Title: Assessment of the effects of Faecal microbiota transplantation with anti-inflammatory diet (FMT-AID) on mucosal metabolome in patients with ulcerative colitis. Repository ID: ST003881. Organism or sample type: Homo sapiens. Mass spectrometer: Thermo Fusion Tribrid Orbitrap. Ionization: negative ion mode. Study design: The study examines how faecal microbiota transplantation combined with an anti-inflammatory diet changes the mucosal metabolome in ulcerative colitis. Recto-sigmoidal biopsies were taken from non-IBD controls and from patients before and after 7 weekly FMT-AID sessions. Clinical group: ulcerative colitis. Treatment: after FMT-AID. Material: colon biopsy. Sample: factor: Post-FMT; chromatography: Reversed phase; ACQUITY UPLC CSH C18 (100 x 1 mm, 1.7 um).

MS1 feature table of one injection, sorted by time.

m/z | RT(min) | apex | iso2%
189.113 | 8.30 | 6.4e4 | -
166.998 | 8.30 | 2.2e4 | -
254.939 | 8.30 | 1.7e4 | -
243.033 | 8.30 | 1.5e4 | -
258.021 | 8.30 | 1.5e4 | -
188.986 | 8.30 | 1.4e4 | -
319.130 | 8.30 | 1.1e4 | -
246.062 | 8.30 | 7.5e3 | -
359.135 | 8.33 | 7.8e4 | -
620.836 | 8.33 | 5.7e4 | -
91.013 | 8.33 | 4.8e4 | -
266.036 | 8.33 | 3.6e4 | -
197.082 | 8.33 | 3.6e4 | -
313.130 | 8.33 | 2.9e4 | -
150.002 | 8.33 | 2.9e4 | -
349.106 | 8.33 | 1.6e4 | -
226.109 | 8.33 | 1.5e4 | -
153.092 | 8.33 | 1.2e4 | -
354.204 | 8.33 | 1.1e4 | -
149.061 | 8.33 | 1.1e4 | -
167.108 | 8.33 | 1.0e4 | -
269.212 | 8.33 | 9.3e3 | -
89.034 | 8.33 | 9.0e3 | -
585.253 | 8.33 | 8.4e3 | -
112.972 | 8.33 | 7.7e3 | -
202.961 | 8.33 | 7.0e3 | -
90.994 | 8.36 | 4.5e4 | -
515.218 | 8.36 | 4.5e4 | -
400.191 | 8.36 | 3.2e4 | -
231.124 | 8.36 | 3.0e4 | -
345.109 | 8.36 | 1.5e4 | -
116.914 | 8.36 | 7.8e3 | -
85.029 | 8.36 | 6.8e3 | -
174.930 | 8.36 | 5.3e3 | -
277.067 | 8.39 | 6.0e4 | -
271.050 | 8.39 | 4.3e4 | -
125.097 | 8.39 | 3.8e4 | -
397.151 | 8.39 | 3.7e4 | -
339.038 | 8.39 | 1.6e4 | -
203.499 | 8.39 | 1.2e4 | -
251.031 | 8.39 | 1.0e4 | -
337.123 | 8.39 | 8.7e3 | -
411.130 | 8.42 | 7.6e4 | -
431.229 | 8.42 | 4.3e4 | -
237.113 | 8.42 | 2.0e4 | -
260.093 | 8.42 | 1.8e4 | -
255.114 | 8.42 | 1.1e4 | -
433.112 | 8.42 | 9.7e3 | -
216.124 | 8.42 | 8.5e3 | -
115.003 | 8.42 | 7.0e3 | -
171.103 | 8.45 | 8.8e4 | -
381.107 | 8.45 | 8.5e4 | -
213.074 | 8.45 | 4.2e4 | -
243.124 | 8.45 | 3.5e4 | -
449.094 | 8.45 | 1.6e4 | -
459.050 | 8.45 | 1.4e4 | -
231.553 | 8.45 | 9.5e3 | -
242.176 | 8.45 | 7.6e3 | -
448.133 | 8.45 | 7.2e3 | -
221.118 | 8.45 | 6.2e3 | -
227.129 | 8.48 | 3.2e4 | -
291.081 | 8.48 | 2.4e4 | -
289.129 | 8.48 | 1.8e4 | -
291.146 | 8.48 | 1.4e4 | -
317.151 | 8.48 | 1.0e4 | -
255.087 | 8.48 | 9.4e3 | -
259.119 | 8.48 | 9.1e3 | -
179.071 | 8.48 | 9.0e3 | -
259.010 | 8.48 | 7.9e3 | -
267.044 | 8.51 | 4.8e4 | -
211.098 | 8.51 | 3.5e4 | -
375.120 | 8.51 | 2.4e4 | -
293.078 | 8.51 | 2.2e4 | -
207.015 | 8.51 | 2.0e4 | -
245.140 | 8.51 | 2.0e4 | -
772.338 | 8.51 | 1.4e4 | -
268.955 | 8.51 | 1.1e4 | -
323.125 | 8.51 | 7.1e3 | -
155.002 | 8.51 | 6.8e3 | -
172.061 | 8.51 | 5.7e3 | -
162.056 | 8.54 | 7.5e4 | -
91.013 | 8.54 | 3.9e4 | -
177.056 | 8.54 | 3.7e4 | -
204.957 | 8.54 | 2.1e4 | -
112.999 | 8.54 | 2.1e4 | -
479.156 | 8.54 | 1.8e4 | -
434.176 | 8.54 | 9.7e3 | -
371.901 | 8.54 | 9.5e3 | -
297.036 | 8.54 | 8.2e3 | -
211.918 | 8.54 | 8.2e3 | -
200.986 | 8.54 | 7.6e3 | -
231.160 | 8.54 | 7.1e3 | -
207.968 | 8.54 | 6.7e3 | -
192.993 | 8.54 | 5.6e3 | -
677.341 | 8.57 | 7.8e4 | -
185.082 | 8.57 | 3.5e4 | -
185.038 | 8.57 | 2.7e4 | -
275.150 | 8.57 | 2.2e4 | -
171.012 | 8.57 | 1.2e4 | -
265.094 | 8.57 | 1.0e4 | -
178.957 | 8.57 | 8.2e3 | -
173.539 | 8.60 | 3.1e4 | -
440.889 | 8.60 | 2.7e4 | -
194.046 | 8.60 | 2.1e4 | -
244.972 | 8.60 | 2.0e4 | -
155.071 | 8.60 | 1.8e4 | -
218.972 | 8.60 | 1.2e4 | -
102.949 | 8.60 | 9.8e3 | -
228.997 | 8.60 | 9.3e3 | -
267.124 | 8.60 | 8.9e3 | -
142.929 | 8.60 | 8.3e3 | -
262.070 | 8.60 | 7.6e3 | -
246.937 | 8.60 | 6.9e3 | -
171.947 | 8.60 | 6.8e3 | -
172.991 | 8.63 | 7.4e4 | -
173.118 | 8.63 | 6.2e4 | -
167.986 | 8.63 | 5.9e4 | -
199.098 | 8.63 | 5.1e4 | -
297.113 | 8.63 | 3.2e4 | -
467.288 | 8.63 | 2.2e4 | -
455.098 | 8.63 | 1.3e4 | -
130.929 | 8.63 | 1.2e4 | -
196.011 | 8.63 | 9.8e3 | -
99.045 | 8.63 | 5.8e3 | -
146.938 | 8.66 | 3.8e4 | -
154.974 | 8.66 | 3.4e4 | -
372.902 | 8.66 | 3.4e4 | -
301.120 | 8.66 | 3.3e4 | -
243.947 | 8.66 | 1.5e4 | -
319.167 | 8.66 | 1.2e4 | -
515.117 | 8.66 | 1.1e4 | -
100.935 | 8.66 | 8.4e3 | -
187.061 | 8.66 | 8.4e3 | -
225.017 | 8.66 | 8.2e3 | -
115.923 | 8.66 | 8.2e3 | -
174.961 | 8.66 | 7.9e3 | -
407.208 | 8.66 | 7.9e3 | -
247.065 | 8.66 | 7.8e3 | -
152.035 | 8.69 | 7.0e4 | -
202.997 | 8.69 | 6.6e4 | -
329.114 | 8.69 | 3.9e4 | -
313.115 | 8.69 | 2.0e4 | -
215.922 | 8.69 | 1.5e4 | -
239.093 | 8.69 | 1.3e4 | -
543.228 | 8.69 | 1.1e4 | -
89.015 | 8.69 | 7.0e3 | -
116.914 | 8.69 | 6.7e3 | -
134.061 | 8.72 | 5.6e4 | -
258.171 | 8.72 | 3.9e4 | -
246.038 | 8.72 | 2.2e4 | -
294.954 | 8.72 | 1.8e4 | -
230.997 | 8.72 | 1.6e4 | -
254.054 | 8.72 | 1.4e4 | -
180.900 | 8.72 | 1.2e4 | -
167.071 | 8.72 | 1.1e4 | -
88.004 | 8.72 | 1.1e4 | -
231.028 | 8.72 | 9.9e3 | -
223.028 | 8.72 | 7.5e3 | -
397.061 | 8.72 | 7.2e3 | -
134.922 | 8.72 | 6.7e3 | -
313.120 | 8.75 | 8.7e4 | -
163.040 | 8.75 | 8.7e4 | -
454.221 | 8.75 | 3.8e4 | -
343.213 | 8.75 | 1.9e4 | -
160.977 | 8.75 | 1.2e4 | -
320.886 | 8.75 | 1.1e4 | -
207.066 | 8.75 | 1.1e4 | -
187.040 | 8.75 | 1.0e4 | -
246.577 | 8.75 | 9.7e3 | -
323.125 | 8.75 | 9.3e3 | -
218.964 | 8.75 | 8.2e3 | -
299.104 | 8.78 | 2.2e4 | -
225.113 | 8.78 | 1.9e4 | -
331.130 | 8.78 | 1.3e4 | -
251.129 | 8.78 | 1.1e4 | -
104.929 | 8.78 | 7.7e3 | -
257.080 | 8.81 | 9.5e4 | -
223.095 | 8.81 | 5.2e4 | -
73.029 | 8.81 | 2.0e4 | -
255.124 | 8.81 | 1.6e4 | -
91.055 | 8.81 | 8.6e3 | -
231.052 | 8.84 | 3.4e4 | -
283.132 | 8.84 | 3.0e4 | -
233.057 | 8.84 | 3.0e4 | -
173.926 | 8.84 | 3.0e4 | -
387.239 | 8.84 | 2.4e4 | -
232.915 | 8.84 | 1.7e4 | -
130.928 | 8.84 | 1.3e4 | -
267.124 | 8.84 | 1.2e4 | -
273.135 | 8.84 | 1.1e4 | -
164.043 | 8.84 | 9.8e3 | -
112.988 | 8.84 | 9.2e3 | -
493.135 | 8.84 | 9.1e3 | -
211.061 | 8.84 | 7.9e3 | -
271.109 | 8.86 | 4.6e4 | -
266.018 | 8.86 | 1.7e4 | -
259.155 | 8.86 | 1.5e4 | -
265.108 | 8.86 | 1.4e4 | -
176.952 | 8.86 | 9.6e3 | -
207.968 | 8.86 | 7.8e3 | -
